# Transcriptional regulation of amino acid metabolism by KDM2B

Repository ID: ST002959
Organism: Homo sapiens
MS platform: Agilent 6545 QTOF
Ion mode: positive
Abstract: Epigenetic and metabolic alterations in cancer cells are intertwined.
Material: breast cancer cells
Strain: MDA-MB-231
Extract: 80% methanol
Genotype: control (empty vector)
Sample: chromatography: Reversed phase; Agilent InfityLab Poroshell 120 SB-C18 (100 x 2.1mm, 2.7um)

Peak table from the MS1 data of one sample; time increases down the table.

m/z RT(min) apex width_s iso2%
391.2700 11.91 1.0e6 4 -
374.2421 11.91 6.8e5 4 -
201.1477 11.91 2.7e5 6 -
288.2159 11.91 2.7e5 15 -
271.1899 11.91 1.7e5 15 -
127.0388 11.91 1.7e5 11 -
589.7767 11.92 4.7e5 5 -
163.0748 11.93 2.9e5 3 -
215.1633 11.93 2.2e5 6 -
260.1849 11.96 3.6e5 6 -
331.2034 11.97 2.3e5 6 -
97.0651 11.97 2.2e5 6 -
340.2219 11.98 3.6e5 5 -
131.0852 11.98 2.6e5 3 -
522.2526 11.98 2.2e5 5 -
240.1224 11.98 1.8e5 5 -
231.1485 11.99 2.8e5 4 -
360.2366 11.99 1.9e5 42 -
127.1114 11.99 1.8e5 4 -
185.1644 12.02 1.9e5 54 -
191.1060 12.03 4.6e5 4 -
837.5313 12.03 2.0e5 4 -
419.7698 12.03 1.8e5 5 -
158.0122 12.04 9.4e5 334 -
135.0802 12.04 7.1e5 6 -
107.0493 12.04 5.4e5 4 -
214.1795 12.05 1.3e6 6 -
253.1061 12.05 9.6e5 5 -
259.2372 12.05 3.4e5 6 -
158.1535 12.05 2.8e5 34 -
284.1853 12.05 2.6e5 8 -
291.2632 12.05 1.5e5 4 -
239.1268 12.06 4.6e5 15 -
181.0377 12.07 5.7e5 236 -
123.0550 12.07 2.7e5 12 -
136.0615 12.07 1.9e5 11 -
290.2489 12.09 2.0e5 3 -
197.1642 12.11 1.4e6 6 -
261.1690 12.12 1.7e5 4 -
306.1896 12.13 4.2e5 5 -
